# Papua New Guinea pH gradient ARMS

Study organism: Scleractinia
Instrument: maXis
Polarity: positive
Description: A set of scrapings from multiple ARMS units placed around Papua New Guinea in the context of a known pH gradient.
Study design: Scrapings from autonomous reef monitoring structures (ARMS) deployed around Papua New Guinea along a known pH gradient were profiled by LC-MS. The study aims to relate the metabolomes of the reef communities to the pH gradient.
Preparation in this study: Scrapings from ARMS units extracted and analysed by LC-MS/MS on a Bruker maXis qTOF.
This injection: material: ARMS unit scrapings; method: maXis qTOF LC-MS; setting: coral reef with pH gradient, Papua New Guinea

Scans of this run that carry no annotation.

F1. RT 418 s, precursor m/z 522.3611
Masse 116.106 Int. 100, Masse 104.109 Int. 36, Masse 196.073 Int. 34, Masse 457.295 Int. 17, Masse 184.070 Int. 16, Masse 98.096 Int. 14, Masse 351.150 Int. 12, Masse 378.708 Int. 12, Masse 222.126 Int. 11, Masse 123.076 Int. 11, Masse 105.114 Int. 11, Masse 117.111 Int. 11, Masse 437.343 Int. 11, Masse 197.076 Int. 10, Masse 516.370 Int. 10, Masse 213.064 Int. 10, Masse 146.980 Int. 9, Masse 473.292 Int. 9

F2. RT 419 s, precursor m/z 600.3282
Masse 473.301 Int. 100, Masse 532.372 Int. 80, Masse 104.107 Int. 51, Masse 474.302 Int. 42, Masse 533.390 Int. 34, Masse 534.358 Int. 17, Masse 475.302 Int. 17, Masse 96.096 Int. 16, Masse 327.926 Int. 15, Masse 161.125 Int. 15, Masse 200.054 Int. 15, Masse 267.102 Int. 14, Masse 465.874 Int. 14, Masse 442.871 Int. 14, Masse 133.090 Int. 13, Masse 533.459 Int. 13, Masse 534.393 Int. 13, Masse 384.220 Int. 13

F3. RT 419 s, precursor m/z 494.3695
Masse 168.077 Int. 100, Masse 150.069 Int. 40, Masse 476.385 Int. 31, Masse 184.074 Int. 22, Masse 136.998 Int. 20, Masse 491.342 Int. 19, Masse 169.087 Int. 19, Masse 365.088 Int. 19, Masse 108.927 Int. 18, Masse 168.106 Int. 17, Masse 451.253 Int. 17, Masse 386.177 Int. 16, Masse 414.006 Int. 16, Masse 458.004 Int. 16, Masse 480.834 Int. 16, Masse 284.078 Int. 16, Masse 318.239 Int. 15, Masse 409.334 Int. 15

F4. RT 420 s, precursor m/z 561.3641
Masse 501.294 Int. 100, Masse 104.110 Int. 97, Masse 114.094 Int. 97, Masse 558.381 Int. 94, Masse 437.896 Int. 86, Masse 288.932 Int. 83, Masse 146.983 Int. 78, Masse 502.306 Int. 78, Masse 503.296 Int. 78, Masse 495.316 Int. 77, Masse 473.303 Int. 72, Masse 491.263 Int. 72, Masse 317.168 Int. 70, Masse 256.900 Int. 69, Masse 360.857 Int. 69, Masse 463.061 Int. 67, Masse 499.289 Int. 62, Masse 100.089 Int. 61

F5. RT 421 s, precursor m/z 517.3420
Masse 459.306 Int. 100, Masse 429.263 Int. 89, Masse 274.793 Int. 86, Masse 459.274 Int. 76, Masse 319.159 Int. 75, Masse 510.400 Int. 68, Masse 329.206 Int. 66, Masse 319.241 Int. 63, Masse 429.293 Int. 63, Masse 125.002 Int. 61, Masse 320.194 Int. 59, Masse 458.345 Int. 58, Masse 158.965 Int. 53, Masse 331.257 Int. 52, Masse 457.272 Int. 50, Masse 515.326 Int. 50, Masse 146.980 Int. 49, Masse 475.268 Int. 48

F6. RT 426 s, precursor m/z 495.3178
Masse 168.075 Int. 100, Masse 104.109 Int. 81, Masse 150.102 Int. 74, Masse 209.085 Int. 72, Masse 363.208 Int. 70, Masse 407.830 Int. 67, Masse 299.211 Int. 66, Masse 325.106 Int. 62, Masse 105.872 Int. 60, Masse 309.176 Int. 59, Masse 431.374 Int. 58, Masse 169.085 Int. 57, Masse 404.421 Int. 57, Masse 195.144 Int. 56, Masse 275.953 Int. 56, Masse 184.066 Int. 53, Masse 367.015 Int. 49, Masse 390.279 Int. 49

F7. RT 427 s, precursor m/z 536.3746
Masse 184.073 Int. 100, Masse 104.107 Int. 80, Masse 262.922 Int. 30, Masse 362.870 Int. 20, Masse 355.316 Int. 20, Masse 325.310 Int. 17, Masse 263.933 Int. 16, Masse 117.094 Int. 16, Masse 123.040 Int. 16, Masse 132.102 Int. 16, Masse 459.269 Int. 16, Masse 414.901 Int. 15, Masse 140.960 Int. 14, Masse 298.884 Int. 13, Masse 307.178 Int. 13, Masse 458.314 Int. 13, Masse 475.287 Int. 13, Masse 534.381 Int. 13

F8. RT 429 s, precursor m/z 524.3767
Masse 104.108 Int. 100, Masse 184.076 Int. 52, Masse 168.074 Int. 19, Masse 150.073 Int. 14, Masse 432.090 Int. 12, Masse 294.934 Int. 11, Masse 185.070 Int. 11, Masse 242.923 Int. 10, Masse 371.151 Int. 10, Masse 507.383 Int. 10, Masse 222.010 Int. 9, Masse 297.242 Int. 9, Masse 172.953 Int. 9, Masse 194.117 Int. 9, Masse 450.196 Int. 9, Masse 522.379 Int. 9, Masse 338.197 Int. 8, Masse 455.257 Int. 8

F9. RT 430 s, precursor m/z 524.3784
Masse 104.108 Int. 100, Masse 184.073 Int. 78, Masse 125.002 Int. 16, Masse 522.388 Int. 13, Masse 168.077 Int. 12, Masse 335.863 Int. 10, Masse 220.937 Int. 10, Masse 160.150 Int. 10, Masse 165.058 Int. 10, Masse 173.079 Int. 9, Masse 113.138 Int. 9, Masse 187.152 Int. 9, Masse 308.995 Int. 9, Masse 321.215 Int. 9, Masse 237.094 Int. 8, Masse 329.236 Int. 8, Masse 387.176 Int. 8, Masse 508.281 Int. 8

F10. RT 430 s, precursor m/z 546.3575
Masse 487.315 Int. 100, Masse 104.107 Int. 55, Masse 488.325 Int. 53, Masse 485.300 Int. 21, Masse 509.094 Int. 19, Masse 116.112 Int. 17, Masse 168.078 Int. 15, Masse 272.943 Int. 14, Masse 489.334 Int. 14, Masse 528.398 Int. 13, Masse 275.937 Int. 12, Masse 311.815 Int. 12, Masse 184.075 Int. 12, Masse 440.329 Int. 12, Masse 164.011 Int. 11, Masse 289.160 Int. 11, Masse 288.927 Int. 10, Masse 383.169 Int. 10

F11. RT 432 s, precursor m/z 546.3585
Masse 487.315 Int. 100, Masse 488.326 Int. 42, Masse 104.108 Int. 20, Masse 146.981 Int. 17, Masse 485.308 Int. 16, Masse 396.247 Int. 11, Masse 386.859 Int. 11, Masse 210.114 Int. 10, Masse 324.894 Int. 10, Masse 485.345 Int. 10, Masse 511.328 Int. 10, Masse 436.379 Int. 9, Masse 104.131 Int. 9, Masse 359.275 Int. 9, Masse 168.081 Int. 8, Masse 443.278 Int. 8, Masse 489.325 Int. 8, Masse 194.936 Int. 8

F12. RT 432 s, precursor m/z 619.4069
Masse 205.193 Int. 100, Masse 236.901 Int. 95, Masse 463.242 Int. 74, Masse 473.293 Int. 74, Masse 350.901 Int. 70, Masse 534.389 Int. 70, Masse 481.271 Int. 69, Masse 220.938 Int. 68, Masse 533.410 Int. 66, Masse 363.220 Int. 62, Masse 431.222 Int. 61, Masse 551.295 Int. 60, Masse 262.933 Int. 56, Masse 437.306 Int. 56, Masse 354.886 Int. 55, Masse 544.354 Int. 55, Masse 554.214 Int. 55, Masse 535.268 Int. 53

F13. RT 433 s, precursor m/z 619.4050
Masse 160.119 Int. 100, Masse 146.925 Int. 96, Masse 225.080 Int. 91, Masse 233.120 Int. 87, Masse 379.169 Int. 85, Masse 320.226 Int. 83, Masse 417.341 Int. 83, Masse 529.348 Int. 83, Masse 226.953 Int. 82, Masse 348.210 Int. 82, Masse 499.376 Int. 80, Masse 600.819 Int. 80, Masse 361.265 Int. 76, Masse 533.311 Int. 76, Masse 547.395 Int. 76, Masse 223.069 Int. 74, Masse 467.839 Int. 74, Masse 351.176 Int. 70

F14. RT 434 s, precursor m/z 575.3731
Masse 383.198 Int. 100, Masse 301.937 Int. 96, Masse 515.336 Int. 93, Masse 220.949 Int. 90, Masse 454.870 Int. 82, Masse 177.129 Int. 79, Masse 184.071 Int. 79, Masse 368.862 Int. 76, Masse 474.249 Int. 76, Masse 352.198 Int. 75, Masse 532.374 Int. 75, Masse 340.888 Int. 73, Masse 459.363 Int. 72, Masse 529.078 Int. 72, Masse 369.329 Int. 71, Masse 500.827 Int. 69, Masse 261.099 Int. 68, Masse 304.932 Int. 66

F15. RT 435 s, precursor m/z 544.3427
Masse 487.314 Int. 100, Masse 485.296 Int. 94, Masse 104.107 Int. 34, Masse 489.350 Int. 18, Masse 164.996 Int. 14, Masse 184.077 Int. 14, Masse 147.986 Int. 13, Masse 511.340 Int. 13, Masse 117.091 Int. 12, Masse 488.580 Int. 12, Masse 395.477 Int. 11, Masse 105.108 Int. 11, Masse 270.986 Int. 11, Masse 116.103 Int. 11, Masse 175.137 Int. 11, Masse 146.980 Int. 11, Masse 501.242 Int. 10, Masse 186.072 Int. 9

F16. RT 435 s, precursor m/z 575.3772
Masse 146.980 Int. 100, Masse 515.314 Int. 77, Masse 369.333 Int. 63, Masse 309.194 Int. 51, Masse 345.094 Int. 50, Masse 570.875 Int. 50, Masse 501.358 Int. 46, Masse 573.440 Int. 43, Masse 359.253 Int. 38, Masse 363.219 Int. 38, Masse 461.144 Int. 37, Masse 304.904 Int. 35, Masse 488.412 Int. 35, Masse 137.133 Int. 35, Masse 317.210 Int. 35, Masse 345.123 Int. 31, Masse 402.877 Int. 31, Masse 415.169 Int. 31

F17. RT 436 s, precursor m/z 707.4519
Masse 431.231 Int. 100, Masse 629.498 Int. 100, Masse 437.094 Int. 98, Masse 229.091 Int. 92, Masse 322.875 Int. 92, Masse 305.166 Int. 91, Masse 385.189 Int. 85, Masse 511.256 Int. 82, Masse 184.072 Int. 80, Masse 311.179 Int. 80, Masse 107.084 Int. 78, Masse 111.117 Int. 78, Masse 366.882 Int. 78, Masse 226.963 Int. 77, Masse 704.415 Int. 77, Masse 307.957 Int. 74, Masse 441.324 Int. 74, Masse 463.289 Int. 74

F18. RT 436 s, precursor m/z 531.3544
Masse 200.953 Int. 100, Masse 236.145 Int. 76, Masse 104.105 Int. 73, Masse 456.358 Int. 73, Masse 226.954 Int. 67, Masse 107.966 Int. 65, Masse 150.137 Int. 64, Masse 262.910 Int. 61, Masse 433.320 Int. 61, Masse 194.935 Int. 55, Masse 489.396 Int. 53, Masse 516.557 Int. 53, Masse 489.311 Int. 52, Masse 145.100 Int. 48, Masse 145.998 Int. 48, Masse 175.133 Int. 48, Masse 506.251 Int. 47, Masse 265.252 Int. 45

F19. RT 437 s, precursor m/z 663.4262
Masse 661.461 Int. 100, Masse 251.084 Int. 65, Masse 190.928 Int. 63, Masse 305.921 Int. 63, Masse 616.311 Int. 62, Masse 408.909 Int. 59, Masse 517.389 Int. 59, Masse 338.966 Int. 58, Masse 473.393 Int. 58, Masse 236.148 Int. 56, Masse 479.282 Int. 55, Masse 200.948 Int. 53, Masse 424.906 Int. 53, Masse 485.239 Int. 52, Masse 229.049 Int. 51, Masse 459.203 Int. 50, Masse 260.946 Int. 49, Masse 332.940 Int. 49

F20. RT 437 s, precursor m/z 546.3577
Masse 487.320 Int. 100, Masse 488.327 Int. 40, Masse 485.295 Int. 38, Masse 104.106 Int. 29, Masse 232.140 Int. 21, Masse 487.372 Int. 20, Masse 433.900 Int. 19, Masse 201.097 Int. 18, Masse 501.212 Int. 18, Masse 105.110 Int. 17, Masse 269.162 Int. 17, Masse 431.264 Int. 16, Masse 486.300 Int. 16, Masse 489.315 Int. 16, Masse 123.116 Int. 15, Masse 527.186 Int. 15, Masse 263.123 Int. 14, Masse 301.098 Int. 14

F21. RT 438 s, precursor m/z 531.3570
Masse 473.290 Int. 100, Masse 266.147 Int. 65, Masse 98.094 Int. 58, Masse 367.069 Int. 58, Masse 529.348 Int. 58, Masse 131.082 Int. 51, Masse 474.298 Int. 50, Masse 143.084 Int. 48, Masse 184.077 Int. 47, Masse 352.222 Int. 47, Masse 236.154 Int. 46, Masse 360.056 Int. 46, Masse 158.961 Int. 45, Masse 324.899 Int. 44, Masse 104.111 Int. 43, Masse 192.993 Int. 43, Masse 345.065 Int. 43, Masse 272.207 Int. 40

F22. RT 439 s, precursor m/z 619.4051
Masse 391.286 Int. 100, Masse 557.418 Int. 87, Masse 191.142 Int. 86, Masse 190.008 Int. 80, Masse 306.001 Int. 78, Masse 415.218 Int. 78, Masse 158.963 Int. 75, Masse 425.353 Int. 75, Masse 556.343 Int. 74, Masse 104.107 Int. 72, Masse 481.380 Int. 71, Masse 363.201 Int. 68, Masse 456.898 Int. 68, Masse 531.339 Int. 67, Masse 536.336 Int. 66, Masse 298.916 Int. 65, Masse 433.891 Int. 65, Masse 179.126 Int. 63

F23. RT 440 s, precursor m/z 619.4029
Masse 158.965 Int. 100, Masse 617.455 Int. 71, Masse 262.922 Int. 65, Masse 243.927 Int. 58, Masse 293.999 Int. 55, Masse 557.937 Int. 54, Masse 252.060 Int. 53, Masse 526.337 Int. 51, Masse 278.901 Int. 49, Masse 142.936 Int. 48, Masse 226.972 Int. 48, Masse 185.081 Int. 46, Masse 461.347 Int. 46, Masse 456.903 Int. 45, Masse 200.951 Int. 44, Masse 368.898 Int. 44, Masse 280.898 Int. 43, Masse 327.927 Int. 43

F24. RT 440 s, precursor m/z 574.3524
Masse 515.310 Int. 100, Masse 104.108 Int. 55, Masse 516.316 Int. 33, Masse 517.320 Int. 14, Masse 146.979 Int. 13, Masse 495.345 Int. 11, Masse 515.400 Int. 10, Masse 571.329 Int. 10, Masse 107.968 Int. 9, Masse 441.349 Int. 8, Masse 518.872 Int. 8, Masse 392.867 Int. 8, Masse 105.114 Int. 8, Masse 262.908 Int. 7, Masse 301.126 Int. 7, Masse 325.718 Int. 6, Masse 207.016 Int. 6, Masse 236.929 Int. 6

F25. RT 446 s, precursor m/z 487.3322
Masse 349.175 Int. 100, Masse 421.220 Int. 100, Masse 203.057 Int. 97, Masse 220.939 Int. 97, Masse 320.810 Int. 83, Masse 259.121 Int. 81, Masse 237.123 Int. 78, Masse 340.924 Int. 78, Masse 171.070 Int. 77, Masse 129.987 Int. 74, Masse 350.888 Int. 74, Masse 351.257 Int. 74, Masse 276.994 Int. 67, Masse 282.895 Int. 62, Masse 284.937 Int. 62, Masse 373.274 Int. 58, Masse 484.365 Int. 57, Masse 346.784 Int. 52

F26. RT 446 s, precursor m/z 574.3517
Masse 515.308 Int. 100, Masse 516.305 Int. 30, Masse 104.105 Int. 28, Masse 146.982 Int. 28, Masse 513.332 Int. 26, Masse 514.337 Int. 22, Masse 142.070 Int. 18, Masse 321.170 Int. 17, Masse 184.076 Int. 17, Masse 301.166 Int. 16, Masse 303.151 Int. 15, Masse 508.875 Int. 15, Masse 227.949 Int. 13, Masse 445.264 Int. 13, Masse 421.199 Int. 13, Masse 311.244 Int. 12, Masse 513.983 Int. 12, Masse 517.323 Int. 12

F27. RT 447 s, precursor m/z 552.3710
Masse 184.073 Int. 100, Masse 104.108 Int. 65, Masse 369.341 Int. 11, Masse 550.421 Int. 10, Masse 549.439 Int. 8, Masse 287.132 Int. 8, Masse 124.997 Int. 8, Masse 532.397 Int. 7, Masse 243.063 Int. 7, Masse 534.403 Int. 7, Masse 226.959 Int. 7, Masse 168.176 Int. 6, Masse 205.093 Int. 6, Masse 370.335 Int. 6, Masse 449.217 Int. 6, Masse 476.323 Int. 6, Masse 152.150 Int. 6, Masse 324.891 Int. 6

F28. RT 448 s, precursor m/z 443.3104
Masse 180.969 Int. 100, Masse 377.215 Int. 95, Masse 107.086 Int. 94, Masse 191.027 Int. 92, Masse 327.116 Int. 91, Masse 192.941 Int. 86, Masse 194.931 Int. 83, Masse 138.030 Int. 74, Masse 398.190 Int. 68, Masse 347.194 Int. 63, Masse 423.221 Int. 63, Masse 209.117 Int. 55, Masse 225.111 Int. 52, Masse 286.951 Int. 46, Masse 121.099 Int. 43, Masse 274.036 Int. 43, Masse 175.109 Int. 31, Masse 197.081 Int. 28

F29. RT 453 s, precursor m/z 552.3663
Masse 550.427 Int. 100, Masse 552.359 Int. 87, Masse 226.951 Int. 86, Masse 350.898 Int. 82, Masse 199.118 Int. 80, Masse 213.169 Int. 80, Masse 198.131 Int. 78, Masse 209.103 Int. 77, Masse 137.131 Int. 71, Masse 550.146 Int. 71, Masse 219.114 Int. 69, Masse 182.101 Int. 68, Masse 200.083 Int. 68, Masse 249.171 Int. 68, Masse 336.936 Int. 67, Masse 486.784 Int. 67, Masse 263.178 Int. 65, Masse 275.180 Int. 64

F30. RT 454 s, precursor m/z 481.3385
Masse 329.247 Int. 100, Masse 191.105 Int. 49, Masse 313.249 Int. 37, Masse 314.251 Int. 27, Masse 463.362 Int. 22, Masse 330.250 Int. 20, Masse 347.190 Int. 15, Masse 175.111 Int. 14, Masse 192.104 Int. 14, Masse 436.778 Int. 12, Masse 217.036 Int. 12, Masse 218.190 Int. 12, Masse 397.311 Int. 12, Masse 175.148 Int. 11, Masse 219.134 Int. 11, Masse 304.846 Int. 11, Masse 374.164 Int. 11, Masse 123.078 Int. 10

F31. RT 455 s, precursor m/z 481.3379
Masse 191.103 Int. 100, Masse 329.247 Int. 56, Masse 313.247 Int. 40, Masse 330.252 Int. 29, Masse 463.358 Int. 24, Masse 164.121 Int. 13, Masse 280.012 Int. 13, Masse 106.051 Int. 13, Masse 175.109 Int. 12, Masse 354.268 Int. 11, Masse 137.131 Int. 11, Masse 276.943 Int. 11, Masse 479.261 Int. 11, Masse 190.931 Int. 11, Masse 192.107 Int. 11, Masse 329.323 Int. 11, Masse 95.088 Int. 11, Masse 341.253 Int. 11

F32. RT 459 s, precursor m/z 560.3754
Masse 501.335 Int. 100, Masse 104.107 Int. 54, Masse 502.339 Int. 49, Masse 220.928 Int. 23, Masse 263.119 Int. 19, Masse 288.935 Int. 19, Masse 470.365 Int. 18, Masse 184.071 Int. 18, Masse 201.074 Int. 17, Masse 345.167 Int. 17, Masse 504.352 Int. 17, Masse 227.953 Int. 17, Masse 378.332 Int. 16, Masse 515.244 Int. 15, Masse 168.078 Int. 15, Masse 547.664 Int. 15, Masse 246.947 Int. 14, Masse 558.384 Int. 14

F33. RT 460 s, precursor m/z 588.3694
Masse 529.324 Int. 100, Masse 104.110 Int. 65, Masse 530.331 Int. 55, Masse 531.345 Int. 17, Masse 228.895 Int. 17, Masse 149.019 Int. 16, Masse 383.346 Int. 15, Masse 380.885 Int. 14, Masse 519.283 Int. 14, Masse 146.982 Int. 13, Masse 490.338 Int. 13, Masse 531.332 Int. 13, Masse 367.069 Int. 12, Masse 567.097 Int. 12, Masse 366.882 Int. 12, Masse 378.326 Int. 12, Masse 242.914 Int. 12, Masse 294.173 Int. 12

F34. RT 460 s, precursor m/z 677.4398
Masse 200.955 Int. 100, Masse 226.945 Int. 90, Masse 378.340 Int. 82, Masse 447.318 Int. 65, Masse 294.939 Int. 63, Masse 222.156 Int. 54, Masse 336.930 Int. 54, Masse 675.437 Int. 54, Masse 588.378 Int. 53, Masse 345.154 Int. 52, Masse 505.337 Int. 52, Masse 323.258 Int. 50, Masse 359.188 Int. 50, Masse 293.013 Int. 50, Masse 478.250 Int. 49, Masse 336.969 Int. 48, Masse 325.243 Int. 45, Masse 349.184 Int. 44

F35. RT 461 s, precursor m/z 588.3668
Masse 104.108 Int. 100, Masse 529.325 Int. 98, Masse 530.328 Int. 54, Masse 146.982 Int. 27, Masse 235.128 Int. 20, Masse 529.406 Int. 18, Masse 531.319 Int. 18, Masse 185.931 Int. 17, Masse 126.021 Int. 17, Masse 141.055 Int. 17, Masse 130.956 Int. 15, Masse 398.901 Int. 15, Masse 105.116 Int. 15, Masse 547.292 Int. 15, Masse 229.196 Int. 14, Masse 387.308 Int. 13, Masse 502.812 Int. 13, Masse 562.339 Int. 13

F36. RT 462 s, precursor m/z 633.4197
Masse 226.953 Int. 100, Masse 104.109 Int. 89, Masse 262.920 Int. 64, Masse 420.368 Int. 47, Masse 631.366 Int. 43, Masse 158.960 Int. 37, Masse 301.226 Int. 37, Masse 279.099 Int. 35, Masse 631.421 Int. 35, Masse 372.111 Int. 34, Masse 379.342 Int. 34, Masse 460.918 Int. 34, Masse 133.104 Int. 33, Masse 265.219 Int. 33, Masse 382.880 Int. 32, Masse 459.347 Int. 30, Masse 484.332 Int. 30, Masse 630.414 Int. 30

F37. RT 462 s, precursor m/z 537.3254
Masse 477.327 Int. 100, Masse 104.108 Int. 81, Masse 231.134 Int. 52, Masse 478.338 Int. 43, Masse 194.935 Int. 29, Masse 161.095 Int. 20, Masse 262.922 Int. 18, Masse 277.213 Int. 18, Masse 195.066 Int. 17, Masse 393.307 Int. 16, Masse 535.649 Int. 16, Masse 479.329 Int. 16, Masse 117.070 Int. 15, Masse 310.883 Int. 15, Masse 184.073 Int. 15, Masse 285.213 Int. 15, Masse 347.285 Int. 14, Masse 200.947 Int. 14

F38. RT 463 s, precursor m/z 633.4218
Masse 226.951 Int. 100, Masse 398.896 Int. 23, Masse 539.326 Int. 23, Masse 284.971 Int. 21, Masse 328.935 Int. 21, Masse 554.414 Int. 21, Masse 263.090 Int. 21, Masse 275.229 Int. 21, Masse 631.395 Int. 21, Masse 220.937 Int. 20, Masse 293.118 Int. 19, Masse 393.288 Int. 19, Masse 579.322 Int. 19, Masse 354.855 Int. 19, Masse 531.410 Int. 19, Masse 468.838 Int. 18, Masse 354.881 Int. 18, Masse 359.904 Int. 18

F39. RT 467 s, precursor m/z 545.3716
Masse 265.153 Int. 100, Masse 104.102 Int. 91, Masse 272.919 Int. 84, Masse 221.941 Int. 82, Masse 123.122 Int. 81, Masse 489.344 Int. 79, Masse 357.280 Int. 76, Masse 360.882 Int. 76, Masse 411.478 Int. 75, Masse 503.355 Int. 75, Masse 455.374 Int. 70, Masse 259.195 Int. 67, Masse 399.162 Int. 64, Masse 394.855 Int. 61, Masse 158.970 Int. 60, Masse 487.317 Int. 60, Masse 441.313 Int. 57, Masse 409.293 Int. 55

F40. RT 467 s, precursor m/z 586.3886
Masse 304.263 Int. 100, Masse 527.347 Int. 65, Masse 528.353 Int. 55, Masse 529.324 Int. 48, Masse 104.109 Int. 45, Masse 305.262 Int. 25, Masse 227.964 Int. 20, Masse 292.917 Int. 18, Masse 583.896 Int. 17, Masse 515.329 Int. 17, Masse 226.949 Int. 15, Masse 530.437 Int. 14, Masse 193.953 Int. 14, Masse 248.886 Int. 14, Masse 459.290 Int. 14, Masse 173.083 Int. 13, Masse 200.951 Int. 13, Masse 202.949 Int. 13

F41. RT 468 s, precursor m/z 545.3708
Masse 456.981 Int. 100, Masse 162.038 Int. 91, Masse 217.194 Int. 89, Masse 236.921 Int. 87, Masse 543.379 Int. 84, Masse 269.171 Int. 77, Masse 140.069 Int. 74, Masse 459.376 Int. 71, Masse 539.081 Int. 71, Masse 274.912 Int. 70, Masse 263.190 Int. 66, Masse 466.200 Int. 64, Masse 487.287 Int. 63, Masse 158.965 Int. 61, Masse 477.270 Int. 61, Masse 441.367 Int. 60, Masse 370.254 Int. 59, Masse 444.303 Int. 57

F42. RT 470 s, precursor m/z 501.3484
Masse 212.054 Int. 100, Masse 158.968 Int. 97, Masse 270.918 Int. 95, Masse 288.128 Int. 93, Masse 473.357 Int. 91, Masse 100.085 Int. 84, Masse 226.948 Int. 84, Masse 431.304 Int. 84, Masse 446.274 Int. 81, Masse 441.319 Int. 79, Masse 322.207 Int. 77, Masse 352.233 Int. 77, Masse 161.166 Int. 75, Masse 313.200 Int. 75, Masse 445.270 Int. 51, Masse 409.371 Int. 49, Masse 499.306 Int. 47, Masse 497.494 Int. 39

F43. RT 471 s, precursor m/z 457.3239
Masse 181.170 Int. 100, Masse 121.103 Int. 72, Masse 303.905 Int. 71, Masse 109.064 Int. 68, Masse 370.259 Int. 63, Masse 415.267 Int. 63, Masse 184.907 Int. 61, Masse 415.109 Int. 61, Masse 331.218 Int. 58, Masse 194.933 Int. 57, Masse 314.911 Int. 56, Masse 311.934 Int. 54, Masse 290.118 Int. 52, Masse 353.194 Int. 51, Masse 455.270 Int. 51, Masse 237.928 Int. 48, Masse 395.300 Int. 47, Masse 343.178 Int. 46

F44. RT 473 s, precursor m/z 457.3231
Masse 343.203 Int. 100, Masse 349.218 Int. 88, Masse 350.208 Int. 85, Masse 200.959 Int. 84, Masse 193.131 Int. 81, Masse 212.217 Int. 73, Masse 402.303 Int. 70, Masse 139.007 Int. 59, Masse 365.309 Int. 58, Masse 441.244 Int. 54, Masse 257.000 Int. 53, Masse 157.104 Int. 52, Masse 415.300 Int. 52, Masse 192.079 Int. 51, Masse 350.234 Int. 51, Masse 323.208 Int. 46, Masse 385.333 Int. 44, Masse 393.202 Int. 41

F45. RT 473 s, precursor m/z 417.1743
Masse 349.212 Int. 100, Masse 350.213 Int. 56, Masse 359.260 Int. 19, Masse 414.313 Int. 15, Masse 115.074 Int. 15, Masse 137.136 Int. 14, Masse 347.190 Int. 13, Masse 198.049 Int. 12, Masse 394.387 Int. 11, Masse 415.292 Int. 10, Masse 129.089 Int. 9, Masse 233.118 Int. 9, Masse 375.320 Int. 9, Masse 390.224 Int. 8, Masse 402.207 Int. 8, Masse 351.017 Int. 7, Masse 221.207 Int. 6, Masse 351.211 Int. 6

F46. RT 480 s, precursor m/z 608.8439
Masse 226.964 Int. 100, Masse 336.918 Int. 67, Masse 200.950 Int. 47, Masse 354.129 Int. 45, Masse 606.416 Int. 41, Masse 591.256 Int. 40, Masse 264.092 Int. 38, Masse 324.120 Int. 37, Masse 301.201 Int. 35, Masse 567.353 Int. 34, Masse 607.251 Int. 32, Masse 603.487 Int. 31, Masse 334.907 Int. 30, Masse 417.207 Int. 30, Masse 288.922 Int. 30, Masse 404.929 Int. 30, Masse 473.920 Int. 30, Masse 278.265 Int. 29

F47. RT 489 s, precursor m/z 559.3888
Masse 200.951 Int. 100, Masse 288.924 Int. 68, Masse 481.183 Int. 56, Masse 294.142 Int. 53, Masse 144.939 Int. 49, Masse 481.371 Int. 49, Masse 249.142 Int. 48, Masse 357.161 Int. 44, Masse 176.074 Int. 43, Masse 485.361 Int. 40, Masse 557.389 Int. 37, Masse 145.100 Int. 34, Masse 385.239 Int. 34, Masse 101.059 Int. 31, Masse 377.173 Int. 31, Masse 457.293 Int. 31, Masse 362.325 Int. 27, Masse 422.853 Int. 27

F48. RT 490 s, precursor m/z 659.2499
Masse 171.079 Int. 100, Masse 226.957 Int. 89, Masse 657.581 Int. 79, Masse 242.927 Int. 75, Masse 283.117 Int. 74, Masse 408.884 Int. 71, Masse 307.266 Int. 70, Masse 514.405 Int. 70, Masse 253.125 Int. 67, Masse 310.936 Int. 67, Masse 352.232 Int. 64, Masse 362.924 Int. 64, Masse 158.965 Int. 63, Masse 339.127 Int. 62, Masse 657.484 Int. 62, Masse 440.182 Int. 60, Masse 511.273 Int. 60, Masse 200.950 Int. 58

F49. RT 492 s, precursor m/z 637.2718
Masse 581.242 Int. 100, Masse 226.952 Int. 71, Masse 582.253 Int. 36, Masse 158.963 Int. 34, Masse 200.950 Int. 25, Masse 364.231 Int. 24, Masse 635.473 Int. 24, Masse 393.082 Int. 23, Masse 350.889 Int. 20, Masse 392.082 Int. 19, Masse 189.164 Int. 18, Masse 195.086 Int. 18, Masse 313.218 Int. 17, Masse 337.020 Int. 17, Masse 389.320 Int. 17, Masse 309.156 Int. 17, Masse 326.141 Int. 17, Masse 361.269 Int. 17

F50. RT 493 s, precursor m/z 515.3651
Masse 500.290 Int. 100, Masse 259.934 Int. 97, Masse 379.205 Int. 94, Masse 128.951 Int. 91, Masse 226.942 Int. 84, Masse 348.285 Int. 82, Masse 429.372 Int. 79, Masse 242.929 Int. 75, Masse 203.140 Int. 72, Masse 489.056 Int. 72, Masse 158.964 Int. 67, Masse 385.146 Int. 67, Masse 459.287 Int. 67, Masse 513.350 Int. 64, Masse 392.874 Int. 61, Masse 243.933 Int. 57, Masse 343.156 Int. 57, Masse 381.300 Int. 57

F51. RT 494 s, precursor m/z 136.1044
Masse 121.090 Int. 100, Masse 120.082 Int. 56, Masse 134.098 Int. 31, Masse 91.057 Int. 21, Masse 102.046 Int. 21, Masse 106.067 Int. 18, Masse 122.092 Int. 17, Masse 105.053 Int. 17, Masse 94.078 Int. 15, Masse 118.062 Int. 15, Masse 103.052 Int. 12

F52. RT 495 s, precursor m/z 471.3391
Masse 200.955 Int. 100, Masse 403.198 Int. 89, Masse 403.302 Int. 81, Masse 158.968 Int. 78, Masse 125.022 Int. 70, Masse 389.238 Int. 70, Masse 129.988 Int. 67, Masse 438.235 Int. 64, Masse 130.993 Int. 63, Masse 335.145 Int. 62, Masse 198.980 Int. 60, Masse 464.352 Int. 59, Masse 226.955 Int. 55, Masse 197.980 Int. 52, Masse 451.250 Int. 47, Masse 395.225 Int. 45, Masse 434.307 Int. 40, Masse 427.326 Int. 36

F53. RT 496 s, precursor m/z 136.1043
Masse 121.089 Int. 100, Masse 120.083 Int. 64, Masse 106.066 Int. 35, Masse 134.094 Int. 21, Masse 93.071 Int. 17, Masse 132.079 Int. 14, Masse 103.054 Int. 13, Masse 122.111 Int. 12, Masse 91.058 Int. 8, Masse 119.071 Int. 6

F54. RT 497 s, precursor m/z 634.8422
Masse 226.952 Int. 100, Masse 158.963 Int. 32, Masse 327.051 Int. 19, Masse 431.170 Int. 19, Masse 499.200 Int. 19, Masse 232.914 Int. 19, Masse 173.019 Int. 18, Masse 219.102 Int. 17, Masse 499.454 Int. 17, Masse 301.202 Int. 16, Masse 349.270 Int. 16, Masse 433.246 Int. 16, Masse 481.245 Int. 15, Masse 263.162 Int. 15, Masse 432.169 Int. 15, Masse 288.926 Int. 14, Masse 433.184 Int. 14, Masse 275.230 Int. 14

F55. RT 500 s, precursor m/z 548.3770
Masse 376.395 Int. 100, Masse 377.393 Int. 48, Masse 474.361 Int. 38, Masse 395.415 Int. 35, Masse 155.013 Int. 34, Masse 394.403 Int. 34, Masse 477.222 Int. 23, Masse 546.441 Int. 22, Masse 453.149 Int. 20, Masse 530.389 Int. 20, Masse 243.945 Int. 18, Masse 98.984 Int. 17, Masse 292.312 Int. 17, Masse 389.336 Int. 16, Masse 487.302 Int. 16, Masse 490.302 Int. 16, Masse 190.922 Int. 16, Masse 396.421 Int. 15

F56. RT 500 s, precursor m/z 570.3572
Masse 527.349 Int. 100, Masse 176.991 Int. 36, Masse 528.352 Int. 28, Masse 529.363 Int. 26, Masse 509.341 Int. 17, Masse 568.468 Int. 13, Masse 145.995 Int. 13, Masse 527.419 Int. 12, Masse 338.131 Int. 12, Masse 227.957 Int. 11, Masse 195.008 Int. 11, Masse 104.105 Int. 11, Masse 120.966 Int. 11, Masse 374.345 Int. 10, Masse 302.211 Int. 10, Masse 515.431 Int. 10, Masse 313.207 Int. 9, Masse 182.160 Int. 9

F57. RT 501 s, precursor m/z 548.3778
Masse 376.394 Int. 100, Masse 394.404 Int. 50, Masse 377.396 Int. 36, Masse 474.374 Int. 32, Masse 155.016 Int. 21, Masse 530.413 Int. 15, Masse 475.370 Int. 12, Masse 531.382 Int. 12, Masse 309.205 Int. 12, Masse 529.391 Int. 11, Masse 347.331 Int. 10, Masse 111.115 Int. 10, Masse 431.851 Int. 10, Masse 220.940 Int. 10, Masse 289.289 Int. 10, Masse 199.037 Int. 10, Masse 395.404 Int. 10, Masse 161.096 Int. 9

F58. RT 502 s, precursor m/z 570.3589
Masse 527.347 Int. 100, Masse 528.358 Int. 13, Masse 176.992 Int. 13, Masse 158.967 Int. 12, Masse 509.345 Int. 10, Masse 164.008 Int. 8, Masse 177.021 Int. 8, Masse 119.086 Int. 7, Masse 357.185 Int. 7, Masse 365.211 Int. 7, Masse 529.340 Int. 7, Masse 281.072 Int. 6, Masse 437.251 Int. 6, Masse 485.358 Int. 6, Masse 527.433 Int. 6, Masse 279.196 Int. 6, Masse 528.702 Int. 6, Masse 291.194 Int. 6

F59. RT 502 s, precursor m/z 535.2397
Masse 515.252 Int. 100, Masse 533.257 Int. 96, Masse 516.257 Int. 44, Masse 515.406 Int. 42, Masse 507.274 Int. 41, Masse 226.939 Int. 35, Masse 447.221 Int. 35, Masse 129.984 Int. 33, Masse 119.086 Int. 31, Masse 200.953 Int. 31, Masse 474.289 Int. 30, Masse 132.987 Int. 29, Masse 223.061 Int. 27, Masse 394.814 Int. 26, Masse 499.294 Int. 26, Masse 205.966 Int. 26, Masse 475.309 Int. 25, Masse 497.286 Int. 25

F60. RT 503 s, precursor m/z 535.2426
Masse 262.924 Int. 100, Masse 135.120 Int. 64, Masse 533.279 Int. 64, Masse 194.935 Int. 59, Masse 226.947 Int. 57, Masse 489.354 Int. 57, Masse 508.266 Int. 56, Masse 375.280 Int. 53, Masse 516.236 Int. 51, Masse 263.904 Int. 50, Masse 184.079 Int. 48, Masse 368.900 Int. 48, Masse 351.179 Int. 47, Masse 349.176 Int. 46, Masse 106.958 Int. 44, Masse 387.327 Int. 44, Masse 507.274 Int. 44, Masse 398.280 Int. 43
